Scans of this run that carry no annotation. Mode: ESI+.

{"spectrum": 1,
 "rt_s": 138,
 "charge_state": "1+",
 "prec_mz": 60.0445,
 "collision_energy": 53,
 "ms2": [[57.147, 987], [55.787, 981], [53.849, 999]]}

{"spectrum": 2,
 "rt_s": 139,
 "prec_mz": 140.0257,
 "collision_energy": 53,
 "ms2": [[111.995, 75], [99.000, 999], [77.989, 80], [72.984, 587]]}

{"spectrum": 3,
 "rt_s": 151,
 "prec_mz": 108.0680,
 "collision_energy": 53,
 "ms2": [[94.908, 518], [91.950, 999], [80.914, 463], [67.957, 428]]}

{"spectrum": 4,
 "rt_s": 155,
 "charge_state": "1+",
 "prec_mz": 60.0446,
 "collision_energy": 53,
 "ms2": [[60.081, 240], [60.045, 999], [58.591, 12]]}

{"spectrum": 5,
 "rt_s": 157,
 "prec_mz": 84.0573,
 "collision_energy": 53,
 "ms2": [[66.076, 215], [59.033, 215], [56.050, 999]]}

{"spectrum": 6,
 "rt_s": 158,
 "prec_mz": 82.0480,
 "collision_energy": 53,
 "ms2": [[50.884, 999]]}

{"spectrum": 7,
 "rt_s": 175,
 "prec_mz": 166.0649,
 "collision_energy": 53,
 "ms2": [[125.016, 999], [99.000, 181], [90.047, 120], [89.039, 322], [63.023, 47]]}

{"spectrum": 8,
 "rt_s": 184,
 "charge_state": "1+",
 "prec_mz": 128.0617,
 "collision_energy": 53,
 "ms2": [[128.062, 999], [118.947, 21], [102.047, 142], [102.000, 29], [91.954, 19], [91.050, 39], [90.042, 84], [82.065, 21], [78.047, 78]]}

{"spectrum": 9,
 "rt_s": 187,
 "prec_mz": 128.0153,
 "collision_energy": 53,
 "ms2": [[128.016, 999], [102.047, 514], [102.000, 144], [91.050, 174], [90.042, 451], [78.047, 340]]}

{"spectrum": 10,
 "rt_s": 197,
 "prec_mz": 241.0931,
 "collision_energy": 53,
 "ms2": [[223.090, 146], [210.058, 117], [182.063, 128], [168.011, 42], [166.032, 94], [154.073, 62], [130.073, 98], [129.065, 135], [128.063, 49], [128.016, 999], [127.013, 951], [117.066, 100], [116.057, 84], [115.055, 48], [100.997, 57], [90.042, 92], [89.039, 95], [67.055, 46]]}

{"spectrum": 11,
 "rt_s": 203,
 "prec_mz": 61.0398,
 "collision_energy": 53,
 "ms2": [[61.040, 999]]}

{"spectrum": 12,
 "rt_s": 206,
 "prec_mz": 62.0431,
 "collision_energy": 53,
 "ms2": [[62.043, 999], [62.037, 589]]}

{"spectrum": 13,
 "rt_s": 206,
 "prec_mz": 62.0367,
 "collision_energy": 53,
 "ms2": [[62.043, 999], [62.037, 621]]}

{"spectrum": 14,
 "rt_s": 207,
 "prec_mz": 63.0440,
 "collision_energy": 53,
 "ms2": [[63.044, 999], [61.247, 14], [60.901, 13], [58.850, 13]]}

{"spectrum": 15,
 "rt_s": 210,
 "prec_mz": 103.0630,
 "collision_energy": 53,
 "ms2": [[62.043, 480], [62.037, 299], [61.040, 999]]}

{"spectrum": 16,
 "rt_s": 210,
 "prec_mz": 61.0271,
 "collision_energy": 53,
 "ms2": [[61.040, 999]]}

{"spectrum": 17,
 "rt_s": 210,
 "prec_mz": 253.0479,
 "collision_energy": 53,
 "ms2": [[228.919, 846], [145.843, 999], [141.093, 959], [104.947, 739], [85.076, 960]]}

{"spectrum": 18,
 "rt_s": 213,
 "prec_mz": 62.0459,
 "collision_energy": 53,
 "ms2": [[62.043, 999], [62.037, 693]]}

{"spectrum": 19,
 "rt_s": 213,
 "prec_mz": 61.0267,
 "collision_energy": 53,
 "ms2": [[61.040, 999]]}

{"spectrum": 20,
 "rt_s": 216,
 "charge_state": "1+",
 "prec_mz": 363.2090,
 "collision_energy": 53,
 "ms2": [[264.125, 999], [246.113, 340], [245.110, 289], [145.086, 355], [144.081, 287], [140.911, 259], [125.102, 232], [94.880, 223], [91.883, 216], [67.954, 207], [65.884, 240]]}

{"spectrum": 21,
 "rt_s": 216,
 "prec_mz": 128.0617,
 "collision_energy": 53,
 "ms2": [[128.062, 999], [102.047, 165], [91.950, 154], [82.065, 123], [60.017, 75]]}

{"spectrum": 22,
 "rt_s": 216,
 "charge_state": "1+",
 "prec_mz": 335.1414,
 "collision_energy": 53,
 "ms2": [[335.143, 999], [306.926, 98], [255.065, 115], [221.111, 112], [204.070, 129], [130.033, 234], [121.030, 91], [116.070, 112], [115.877, 82], [91.951, 113], [89.030, 150], [88.022, 136], [84.045, 154], [83.013, 122], [81.905, 73], [57.085, 73], [56.050, 173], [55.018, 102]]}

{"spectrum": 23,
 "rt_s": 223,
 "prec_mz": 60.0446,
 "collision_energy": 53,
 "ms2": [[60.045, 999], [57.705, 14], [51.345, 14]]}

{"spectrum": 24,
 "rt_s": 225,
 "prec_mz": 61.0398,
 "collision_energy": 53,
 "ms2": [[61.040, 999]]}

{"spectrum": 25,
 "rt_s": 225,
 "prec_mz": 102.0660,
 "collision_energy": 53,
 "ms2": [[61.040, 999]]}

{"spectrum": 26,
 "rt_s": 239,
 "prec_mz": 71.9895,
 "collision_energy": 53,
 "ms2": [[71.991, 253], [65.597, 172], [64.920, 168], [62.808, 195], [58.706, 160], [57.058, 564], [56.789, 180], [56.518, 203], [55.057, 171], [55.055, 999], [52.658, 156]]}

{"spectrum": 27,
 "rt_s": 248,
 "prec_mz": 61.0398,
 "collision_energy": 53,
 "ms2": [[61.040, 999]]}

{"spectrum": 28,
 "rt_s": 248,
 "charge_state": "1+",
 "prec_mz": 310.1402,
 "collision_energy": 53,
 "ms2": [[270.490, 944], [221.860, 999], [117.342, 884], [73.770, 697], [71.426, 724], [60.108, 858], [58.128, 800], [56.736, 800]]}

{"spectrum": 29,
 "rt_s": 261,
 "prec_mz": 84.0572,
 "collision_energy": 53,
 "ms2": [[77.413, 261], [57.277, 257], [56.050, 999], [52.684, 245]]}

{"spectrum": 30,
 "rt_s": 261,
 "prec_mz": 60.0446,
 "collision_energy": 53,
 "ms2": [[60.045, 999], [58.294, 14], [56.313, 15], [53.970, 13]]}

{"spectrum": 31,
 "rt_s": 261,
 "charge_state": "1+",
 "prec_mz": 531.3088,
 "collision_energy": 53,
 "ms2": [[496.272, 963], [321.217, 352], [126.023, 764], [119.086, 369], [105.070, 756], [95.086, 386], [91.054, 999], [81.070, 312], [67.055, 650], [65.039, 284], [55.055, 379], [53.912, 250]]}

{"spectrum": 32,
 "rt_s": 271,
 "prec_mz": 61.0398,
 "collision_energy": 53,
 "ms2": [[61.040, 999]]}

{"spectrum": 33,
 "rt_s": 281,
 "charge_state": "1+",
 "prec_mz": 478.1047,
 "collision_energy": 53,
 "ms2": [[455.951, 186], [177.073, 180], [134.060, 999], [92.866, 166], [59.009, 157]]}

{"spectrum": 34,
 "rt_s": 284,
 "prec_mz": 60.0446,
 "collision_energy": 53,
 "ms2": [[60.045, 999], [50.260, 13]]}

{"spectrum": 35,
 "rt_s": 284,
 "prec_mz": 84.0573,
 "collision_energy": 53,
 "ms2": [[74.149, 274], [57.886, 255], [56.050, 999], [53.469, 213], [52.254, 226]]}

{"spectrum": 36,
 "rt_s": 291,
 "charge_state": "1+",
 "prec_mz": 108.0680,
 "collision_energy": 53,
 "ms2": [[64.338, 999], [55.926, 959]]}

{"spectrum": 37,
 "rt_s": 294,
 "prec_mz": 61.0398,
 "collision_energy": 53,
 "ms2": [[61.040, 999]]}

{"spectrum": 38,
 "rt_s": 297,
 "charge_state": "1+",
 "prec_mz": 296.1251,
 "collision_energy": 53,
 "ms2": [[217.137, 999], [116.952, 633], [63.054, 577], [56.932, 574]]}

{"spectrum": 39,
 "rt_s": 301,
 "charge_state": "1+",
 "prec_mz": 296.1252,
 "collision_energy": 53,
 "ms2": [[168.897, 762], [122.072, 999], [116.971, 765], [81.954, 593], [69.006, 571]]}

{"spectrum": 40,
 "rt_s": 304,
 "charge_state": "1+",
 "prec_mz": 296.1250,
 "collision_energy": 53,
 "ms2": [[285.086, 775], [268.631, 822], [115.407, 999], [87.732, 692], [76.644, 697], [57.191, 715], [50.112, 562]]}

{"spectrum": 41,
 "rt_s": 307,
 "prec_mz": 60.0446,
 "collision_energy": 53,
 "ms2": [[60.045, 999], [52.015, 10]]}

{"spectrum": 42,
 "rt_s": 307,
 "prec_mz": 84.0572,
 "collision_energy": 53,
 "ms2": [[78.987, 219], [74.975, 229], [56.050, 999]]}

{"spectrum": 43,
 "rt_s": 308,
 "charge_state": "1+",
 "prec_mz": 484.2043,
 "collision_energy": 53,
 "ms2": [[249.088, 701], [203.645, 816], [148.455, 999], [115.349, 733], [112.244, 714], [110.379, 652], [86.061, 737]]}

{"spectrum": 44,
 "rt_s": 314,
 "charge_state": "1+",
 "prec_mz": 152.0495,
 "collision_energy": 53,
 "ms2": [[152.051, 150], [142.823, 152], [116.972, 469], [115.965, 399], [90.000, 142], [88.005, 133], [87.018, 226], [61.002, 999]]}

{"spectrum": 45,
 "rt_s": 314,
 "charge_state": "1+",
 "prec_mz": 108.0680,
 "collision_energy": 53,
 "ms2": [[81.868, 999], [66.837, 807], [57.084, 896]]}

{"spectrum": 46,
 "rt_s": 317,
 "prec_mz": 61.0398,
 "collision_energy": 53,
 "ms2": [[61.040, 999]]}

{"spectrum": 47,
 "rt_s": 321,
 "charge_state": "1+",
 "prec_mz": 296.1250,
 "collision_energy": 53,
 "ms2": [[254.127, 807], [245.031, 999], [230.027, 943], [116.047, 782], [91.948, 922], [86.879, 870]]}

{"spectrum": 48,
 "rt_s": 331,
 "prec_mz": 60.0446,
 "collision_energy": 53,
 "ms2": [[60.081, 230], [60.045, 999]]}

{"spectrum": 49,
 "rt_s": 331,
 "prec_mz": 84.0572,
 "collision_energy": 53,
 "ms2": [[66.713, 134], [66.316, 113], [65.846, 121], [56.050, 999], [54.579, 111], [52.191, 120]]}

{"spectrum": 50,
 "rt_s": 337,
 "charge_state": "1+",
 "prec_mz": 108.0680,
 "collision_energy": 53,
 "ms2": [[91.949, 999], [87.995, 838], [74.292, 815], [63.697, 834], [59.649, 826]]}

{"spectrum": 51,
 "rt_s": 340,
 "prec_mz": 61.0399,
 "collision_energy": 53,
 "ms2": [[61.040, 999]]}

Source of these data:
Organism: Rattus norvegicus
Mass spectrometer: Thermo Q Exactive Orbitrap
Preparation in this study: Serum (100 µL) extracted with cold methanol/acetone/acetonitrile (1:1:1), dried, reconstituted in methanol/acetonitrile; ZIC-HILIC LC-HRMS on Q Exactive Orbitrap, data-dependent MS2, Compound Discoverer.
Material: serum
Dose: 15 mg/kg/day
Health: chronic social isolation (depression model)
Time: 3 weeks treatment
Treatment: fluoxetine
Study: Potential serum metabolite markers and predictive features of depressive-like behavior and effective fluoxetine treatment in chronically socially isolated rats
